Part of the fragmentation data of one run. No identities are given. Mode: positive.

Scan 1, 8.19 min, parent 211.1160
85.071 0.03
86.084 0.15
87.088 0.02
119.042 0.02
123.030 0.02
126.037 0.02
127.066 0.03
138.113 0.10
153.046 0.02
154.052 0.11
155.135 0.03
158.073 0.02
166.100 0.02
167.027 0.02
183.126 0.10
195.100 0.03
209.105 0.03
211.116 1.00

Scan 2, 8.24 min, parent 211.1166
81.059 0.02
86.084 0.18
93.040 0.02
97.052 0.03
98.045 0.07
98.075 0.02
99.036 0.02
99.074 0.02
131.042 0.02
138.031 0.02
139.092 0.02
150.070 0.02
154.056 0.06
155.135 0.02
165.118 0.02
183.123 0.10
194.093 0.02
211.117 1.00

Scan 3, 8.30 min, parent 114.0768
89.985 0.07
99.993 0.09
106.997 0.05
110.945 0.09
114.075 1.00

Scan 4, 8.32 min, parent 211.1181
82.043 0.05
86.085 0.14
98.047 0.09
109.072 0.04
114.078 0.03
138.112 0.15
150.107 0.06
154.056 0.09
156.143 0.06
165.026 0.03
165.124 0.03
166.111 0.05
183.126 0.06
192.078 0.04
193.049 0.03
194.094 0.05
195.067 0.05
211.118 1.00

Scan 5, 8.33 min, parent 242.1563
84.069 0.08
97.086 0.04
113.087 0.05
123.099 0.03
129.086 0.05
141.084 0.12
142.083 0.04
152.128 0.14
169.068 0.05
170.092 0.04
181.073 0.09
195.057 0.03
197.136 0.08
217.107 0.04
221.079 0.03
225.134 0.68
226.138 0.10
242.157 1.00

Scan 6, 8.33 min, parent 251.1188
80.945 0.07
81.034 0.06
82.041 0.07
96.052 0.05
110.058 0.47
122.077 0.04
125.074 0.06
135.062 0.05
136.091 0.04
156.033 0.07
166.043 0.23
167.045 0.04
178.115 0.07
178.135 0.07
179.115 0.06
190.123 0.09
233.098 0.05
251.119 1.00

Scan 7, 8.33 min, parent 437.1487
86.087 0.04
97.087 0.03
118.037 0.03
119.946 0.03
136.058 0.21
137.065 0.05
185.069 0.03
203.077 1.00
204.081 0.03
207.087 0.12
208.088 0.07
222.070 0.03
235.078 0.06
259.119 0.03
267.077 0.03
321.105 0.09
330.240 0.03
401.984 0.03

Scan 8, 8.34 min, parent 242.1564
79.039 0.06
84.067 0.15
85.027 0.16
86.084 0.28
96.069 0.05
112.062 0.07
113.094 0.33
117.080 0.05
141.084 0.29
152.118 0.06
153.102 0.05
154.059 0.11
170.078 0.08
181.080 0.05
225.133 1.00
226.137 0.21
229.858 0.06
242.154 1.00

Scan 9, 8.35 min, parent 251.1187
82.039 0.03
82.933 0.05
86.088 0.04
107.049 0.03
110.057 0.20
133.052 0.05
138.038 0.03
150.108 0.03
153.083 0.03
166.051 0.03
174.043 0.03
178.112 0.03
194.109 0.03
195.081 0.03
200.127 0.03
232.063 0.03
234.107 0.03
251.121 1.00

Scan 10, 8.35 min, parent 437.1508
84.066 0.03
89.050 0.03
117.031 0.03
136.059 0.14
162.972 0.04
171.120 0.04
185.069 0.04
203.079 1.00
204.079 0.08
207.052 0.03
207.084 0.22
208.090 0.03
235.047 0.04
235.083 0.03
267.047 0.05
274.099 0.03
366.126 0.06
437.153 0.04

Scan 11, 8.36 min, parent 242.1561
84.069 0.13
85.027 0.02
86.085 0.04
93.030 0.02
97.069 0.02
112.062 0.05
113.092 0.06
129.084 0.03
141.082 0.05
152.126 0.02
156.056 0.03
170.078 0.03
181.076 0.07
197.115 0.02
197.141 0.08
225.132 0.73
226.136 0.11
242.156 1.00

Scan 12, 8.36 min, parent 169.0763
98.049 0.16
121.074 0.07
122.068 0.08
123.039 0.06
141.081 0.11
169.076 1.00

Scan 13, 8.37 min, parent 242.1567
84.069 0.05
86.086 0.06
110.065 0.05
112.065 0.05
113.092 0.13
116.930 0.04
129.090 0.05
141.084 0.15
152.123 0.05
153.128 0.07
154.054 0.06
167.069 0.04
169.078 0.10
197.123 0.07
197.141 0.12
225.133 0.55
226.130 0.10
242.159 1.00

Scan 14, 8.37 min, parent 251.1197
80.040 0.07
108.047 0.06
110.057 0.57
111.063 0.07
112.063 0.06
137.028 0.06
163.103 0.06
166.041 0.09
166.108 0.05
167.041 0.05
167.096 0.06
178.112 0.18
179.048 0.07
223.124 0.12
233.104 0.07
234.095 0.10
235.096 0.06
251.120 1.00

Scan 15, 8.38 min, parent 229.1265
86.086 0.08
113.020 0.10
116.051 0.10
118.952 0.15
126.040 0.08
130.083 0.05
132.074 0.13
140.056 0.14
141.086 0.12
153.083 0.11
163.952 0.11
181.074 0.18
183.090 0.17
184.095 0.09
185.867 0.09
229.124 1.00

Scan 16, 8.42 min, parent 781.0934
223.041 0.07
224.035 0.05
225.014 0.06
226.018 0.06
297.048 0.05
299.026 0.17
300.027 0.06
301.021 0.07
355.025 0.08
357.026 0.10
371.058 0.14
372.058 0.12
373.056 0.12
429.035 0.07
430.045 0.05
446.067 0.08
447.064 0.05
781.095 1.00

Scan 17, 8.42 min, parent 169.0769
97.035 0.10
98.048 0.15
107.069 0.09
115.948 0.08
121.067 0.08
122.069 0.07
125.016 0.06
131.007 0.06
141.080 0.05
169.074 1.00

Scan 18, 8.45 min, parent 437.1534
82.935 0.03
91.046 0.03
109.084 0.03
120.082 0.05
136.059 0.10
203.080 1.00
204.082 0.12
207.089 0.23
208.085 0.04
234.101 0.03
235.088 0.03
255.997 0.03
267.023 0.05
267.282 0.03
317.120 0.08
332.114 0.06
388.238 0.05
435.110 0.04

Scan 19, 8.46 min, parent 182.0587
85.064 0.05
110.053 0.05
122.049 0.08
123.079 0.06
127.107 0.06
137.080 0.04
140.059 0.04
149.030 0.06
153.127 0.04
154.031 0.08
155.101 0.16
156.048 0.05
164.052 0.10
164.090 0.06
171.043 0.07
182.061 1.00

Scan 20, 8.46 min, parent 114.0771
90.988 0.07
107.988 0.12
108.132 0.05
114.077 1.00

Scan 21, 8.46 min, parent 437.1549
119.035 0.03
136.059 0.18
137.060 0.06
169.068 0.03
197.983 0.03
203.079 1.00
204.084 0.03
207.088 0.06
221.075 0.03
226.932 0.05
235.079 0.10
251.053 0.03
261.095 0.04
267.036 0.03
268.081 0.04
326.069 0.03
340.108 0.03
366.120 0.03

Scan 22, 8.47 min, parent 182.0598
85.066 0.12
95.073 0.07
96.962 0.06
113.057 0.06
115.038 0.07
118.049 0.06
120.046 0.05
133.061 0.07
138.051 0.15
139.069 0.06
139.955 0.06
140.055 0.09
153.120 0.12
155.101 0.05
156.047 0.08
159.929 0.07
164.052 0.11
182.060 1.00

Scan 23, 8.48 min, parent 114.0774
89.991 0.10
96.071 0.12
108.001 0.07
108.992 0.06
110.939 0.04
114.077 1.00

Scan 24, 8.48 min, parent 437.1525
90.042 0.04
119.035 0.04
136.059 0.27
137.061 0.04
162.976 0.04
183.117 0.05
185.839 0.04
203.079 1.00
204.086 0.07
205.085 0.04
207.086 0.23
208.121 0.04
235.077 0.16
267.085 0.05
287.991 0.04
356.773 0.04
361.088 0.04
366.122 0.06

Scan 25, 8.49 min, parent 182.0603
74.928 0.06
85.074 0.06
96.928 0.07
97.066 0.04
111.025 0.06
120.949 0.05
134.071 0.04
140.052 0.05
149.045 0.04
153.119 0.27
153.945 0.06
157.925 0.05
163.034 0.05
163.054 0.06
164.052 0.10
165.056 0.05
165.087 0.06
182.060 1.00

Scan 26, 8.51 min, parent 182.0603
87.089 0.08
114.968 0.06
138.063 0.04
139.055 0.05
140.056 0.13
142.041 0.06
146.042 0.04
153.125 0.10
155.100 0.10
155.953 0.05
156.040 0.04
163.041 0.08
164.051 0.13
165.066 0.10
166.050 0.03
166.069 0.04
182.060 1.00

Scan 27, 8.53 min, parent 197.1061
86.048 0.01
98.047 0.05
99.051 0.01
100.064 0.05
107.035 0.01
121.085 0.02
123.060 0.01
124.096 0.04
141.122 0.01
151.062 0.02
152.089 0.01
154.054 0.04
154.115 0.02
168.100 0.01
169.113 0.10
170.109 0.01
197.107 1.00

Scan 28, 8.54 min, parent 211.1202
86.084 0.14
87.082 0.02
95.075 0.02
98.048 0.15
114.069 0.01
138.109 0.03
152.059 0.03
154.057 0.06
155.138 0.02
183.129 0.07
184.139 0.03
211.121 1.00

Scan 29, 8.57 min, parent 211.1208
82.057 0.02
84.033 0.02
86.086 0.11
98.048 0.17
125.057 0.02
127.057 0.03
138.112 0.04
139.103 0.03
147.076 0.02
150.105 0.01
153.058 0.03
154.058 0.03
155.115 0.02
167.052 0.02
183.128 0.05
185.139 0.02
192.096 0.01
211.122 1.00

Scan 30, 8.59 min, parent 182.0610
85.074 0.06
86.085 0.04
91.044 0.04
99.040 0.04
110.042 0.06
126.999 0.06
135.045 0.07
138.048 0.13
140.054 0.07
142.143 0.05
153.123 0.20
154.121 0.04
157.029 0.05
163.042 0.05
163.107 0.05
164.023 0.05
164.053 0.18
182.059 1.00

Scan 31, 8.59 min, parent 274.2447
102.082 0.07
139.051 0.10
151.072 0.13
151.106 0.06
173.072 0.08
187.082 0.07
223.970 0.08
229.099 0.08
230.081 0.08
233.104 0.06
251.106 0.06
257.247 0.09
274.241 1.00

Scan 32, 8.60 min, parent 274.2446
79.044 0.11
84.079 0.07
106.074 0.06
118.051 0.06
120.062 0.10
123.105 0.05
144.025 0.05
184.963 0.08
213.087 0.05
230.077 0.05
251.114 0.05
256.256 0.06
259.074 0.08
259.109 0.09
274.243 1.00

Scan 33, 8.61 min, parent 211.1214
81.029 0.02
86.086 0.17
98.047 0.03
110.060 0.02
112.013 0.02
112.064 0.03
114.077 0.05
123.096 0.02
136.098 0.02
137.081 0.02
142.976 0.02
154.056 0.06
165.090 0.02
170.182 0.02
175.036 0.03
183.125 0.03
195.069 0.02
211.122 1.00

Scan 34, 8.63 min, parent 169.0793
95.048 0.03
98.047 0.18
102.080 0.07
108.059 0.06
113.090 0.07
121.063 0.04
123.063 0.03
126.076 0.04
138.087 0.05
138.960 0.05
139.073 0.05
140.108 0.05
141.088 0.06
151.044 0.06
169.079 1.00

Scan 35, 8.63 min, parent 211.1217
83.057 0.02
86.087 0.15
98.049 0.07
114.077 0.03
138.114 0.05
148.087 0.02
154.055 0.02
154.080 0.03
155.067 0.02
155.131 0.02
171.074 0.02
176.050 0.02
183.135 0.03
184.137 0.02
185.137 0.02
195.075 0.02
209.110 0.02
211.122 1.00

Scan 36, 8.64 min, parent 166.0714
95.052 0.41
103.047 0.12
107.037 0.12
109.062 0.11
120.068 1.00
124.075 0.47
125.965 0.08
126.062 0.12
136.086 0.09
139.104 0.17
139.974 0.13
141.875 0.05
148.069 0.11
149.040 0.10
149.076 0.11

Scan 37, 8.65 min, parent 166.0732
105.055 0.13
120.066 0.96
121.055 0.14
122.073 0.13
123.070 0.21
124.073 1.00
126.043 0.14
135.073 0.13
136.097 0.06
139.070 0.15
139.110 0.12
148.069 0.14
149.059 0.12
150.070 0.11

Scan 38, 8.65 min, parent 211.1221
86.086 0.26
87.090 0.03
98.048 0.08
110.059 0.02
114.077 0.05
123.033 0.01
124.060 0.02
135.107 0.02
138.113 0.06
143.100 0.02
154.060 0.05
168.139 0.03
183.131 0.11
184.114 0.02
211.122 1.00

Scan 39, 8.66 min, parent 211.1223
86.086 0.11
93.032 0.03
98.048 0.25
114.077 0.05
126.112 0.03
127.069 0.02
136.113 0.01
138.116 0.02
152.069 0.04
153.024 0.02
154.062 0.04
166.092 0.03
170.057 0.03
183.131 0.10
184.135 0.06
195.072 0.02
211.123 1.00

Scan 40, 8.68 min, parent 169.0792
85.066 0.10
98.052 0.10
110.992 0.12
111.071 0.15
120.066 0.05
130.038 0.07
139.113 0.19
141.122 0.12
150.071 0.09
169.082 1.00

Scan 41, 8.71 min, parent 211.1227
84.070 0.02
86.086 0.14
98.048 0.06
112.022 0.01
114.058 0.02
114.080 0.06
127.071 0.01
137.083 0.02
138.113 0.12
142.050 0.02
148.059 0.01
154.059 0.05
156.066 0.02
156.144 0.03
166.104 0.03
183.131 0.08
195.071 0.02
211.122 1.00

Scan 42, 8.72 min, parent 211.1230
86.087 0.26
95.073 0.03
98.049 0.05
99.047 0.04
102.947 0.02
126.066 0.03
138.111 0.04
152.054 0.01
154.057 0.05
155.132 0.02
157.049 0.02
166.086 0.02
166.098 0.02
168.123 0.02
183.129 0.13
184.132 0.02
192.126 0.02
211.123 1.00

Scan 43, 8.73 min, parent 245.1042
81.026 0.13
92.039 0.10
98.051 0.10
120.065 0.47
124.073 0.39
154.055 0.13
155.028 0.09
156.047 0.09
162.940 0.09
174.109 0.12
176.064 0.11
209.086 0.10
217.114 0.18
220.984 0.12
227.170 0.10
228.199 0.09
233.838 0.09
245.106 1.00

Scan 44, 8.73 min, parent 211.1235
76.963 0.02
84.030 0.02
84.070 0.02
86.086 0.13
98.051 0.10
100.063 0.02
102.068 0.03
114.078 0.07
120.072 0.02
137.073 0.02
138.070 0.02
138.115 0.09
139.095 0.03
154.056 0.07
155.142 0.03
164.050 0.02
168.117 0.02
211.123 1.00

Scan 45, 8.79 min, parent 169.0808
98.049 0.19
115.950 0.08
121.061 0.09
133.062 0.07
143.102 0.11
169.079 1.00

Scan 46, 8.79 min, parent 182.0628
110.061 0.06
123.074 0.09
125.093 0.03
138.990 0.05
139.075 0.10
140.058 0.08
141.942 0.06
150.110 0.07
153.126 0.25
156.052 0.06
162.044 0.09
164.054 0.38
165.080 0.08
166.983 0.07
182.064 1.00

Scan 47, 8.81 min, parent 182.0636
85.058 0.04
86.089 0.07
114.943 0.05
133.062 0.05
138.043 0.05
142.141 0.07
151.106 0.06
153.094 0.09
153.123 0.19
155.109 0.10
156.049 0.04
163.061 0.06
164.055 0.41
165.086 0.05
182.065 1.00

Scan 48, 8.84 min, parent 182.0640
83.041 0.05
97.064 0.06
98.052 0.05
103.049 0.07
110.062 0.05
110.087 0.04
111.050 0.03
112.059 0.02
123.068 0.04
140.057 0.08
146.045 0.04
153.124 0.21
154.130 0.04
163.070 0.04
164.049 0.08
166.095 0.03
182.064 1.00

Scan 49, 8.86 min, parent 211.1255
86.089 0.27
98.052 0.09
114.080 0.03
127.073 0.04
137.096 0.03
138.105 0.06
152.092 0.02
154.060 0.07
154.083 0.04
155.143 0.05
165.047 0.02
168.062 0.02
182.947 0.02
183.130 0.04
185.146 0.03
195.076 0.02
196.125 0.02
211.125 1.00

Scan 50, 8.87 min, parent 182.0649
110.052 0.06
111.078 0.07
114.946 0.05
121.066 0.06
122.068 0.05
123.072 0.05
127.107 0.07
135.077 0.08
138.068 0.05
139.113 0.05
140.053 0.14
141.066 0.06
147.049 0.05
153.121 0.11
154.129 0.05
156.052 0.12
164.055 0.14
182.065 1.00

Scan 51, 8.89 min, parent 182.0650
97.085 0.16
123.029 0.09
123.080 0.13
126.068 0.17
133.960 0.10
134.045 0.12
138.066 0.16
140.058 0.22
152.078 0.22
153.122 0.71
155.101 0.13
156.049 0.18
156.106 0.11
163.052 0.10
163.072 0.10
164.052 0.41
165.055 0.09
182.065 1.00

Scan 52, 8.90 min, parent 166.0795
79.046 0.13
84.034 0.08
95.051 0.47
96.044 0.14
107.048 0.11
120.070 1.00
120.161 0.09
122.072 0.46
123.081 0.16
124.046 0.16
124.080 0.18
125.060 0.13
125.084 0.10
135.075 0.10
137.098 0.12
147.078 0.14

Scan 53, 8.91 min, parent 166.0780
95.046 0.15
97.065 0.14
103.044 0.12
120.070 0.94
121.072 0.28
122.071 0.50
123.067 0.25
124.076 1.00
125.068 0.15
131.038 0.11
135.094 0.08
139.111 0.52
148.078 0.26
149.045 0.14
150.036 0.17

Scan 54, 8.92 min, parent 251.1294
81.031 0.06
86.088 0.06
110.060 0.10
119.072 0.08
122.058 0.05
131.060 0.05
144.066 0.09
146.047 0.06
152.047 0.05
167.104 0.08
178.118 0.10
182.079 0.06
194.103 0.05
223.138 0.05
224.132 0.05
234.113 0.07
235.057 0.07
251.131 1.00

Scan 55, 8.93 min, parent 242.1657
83.041 0.03
84.037 0.05
84.071 0.07
86.086 0.17
113.025 0.06
129.093 0.09
141.090 0.19
169.079 0.09
169.124 0.04
170.078 0.03
181.079 0.04
185.151 0.03
187.085 0.04
197.146 0.13
225.140 0.58
226.140 0.07
228.850 0.04
242.165 1.00

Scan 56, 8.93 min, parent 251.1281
85.041 0.06
86.086 0.10
93.061 0.07
110.062 0.37
111.058 0.05
136.063 0.05
145.075 0.05
166.046 0.12
167.049 0.05
178.118 0.14
179.117 0.05
184.873 0.07
186.054 0.06
186.105 0.06
195.095 0.07
206.019 0.05
223.146 0.08
251.130 1.00

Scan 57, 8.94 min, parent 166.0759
95.052 0.24
103.047 0.08
105.036 0.05
107.049 0.05
120.069 1.00
121.074 0.08
124.075 0.64
124.101 0.04
125.062 0.07
125.076 0.17
131.038 0.07
138.040 0.06
140.078 0.09
144.067 0.09
147.078 0.06
149.043 0.05
166.076 0.28

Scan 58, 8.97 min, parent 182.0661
85.067 0.19
100.105 0.07
108.079 0.09
125.077 0.04
135.081 0.08
136.093 0.08
138.082 0.08
140.053 0.13
153.127 0.07
155.108 0.23
156.053 0.11
164.057 0.38
165.005 0.07
165.092 0.06
182.067 1.00

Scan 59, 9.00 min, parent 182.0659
107.037 0.07
113.024 0.06
116.041 0.07
122.059 0.12
127.040 0.08
133.059 0.07
136.065 0.07
138.058 0.10
139.076 0.07
140.031 0.06
140.066 0.06
145.049 0.06
153.122 0.15
155.108 0.08
162.069 0.07
163.051 0.07
164.054 0.16
182.066 1.00

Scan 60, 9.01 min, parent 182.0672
75.048 0.06
111.038 0.05
118.055 0.06
121.065 0.06
127.112 0.05
138.052 0.08
140.051 0.03
146.047 0.05
153.123 0.04
154.116 0.04
155.103 0.06
156.095 0.03
160.967 0.07
163.047 0.05
164.056 0.14
165.083 0.05
182.066 1.00

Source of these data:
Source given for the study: Escherichia coli
Instrument: maXis 4G
Preparation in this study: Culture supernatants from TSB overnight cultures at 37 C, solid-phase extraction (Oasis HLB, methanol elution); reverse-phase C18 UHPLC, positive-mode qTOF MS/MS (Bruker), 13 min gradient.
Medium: tryptic soy broth
Material: culture supernatant
Extract: solid-phase extraction, methanol eluate
Project: AMG Bloom Attack
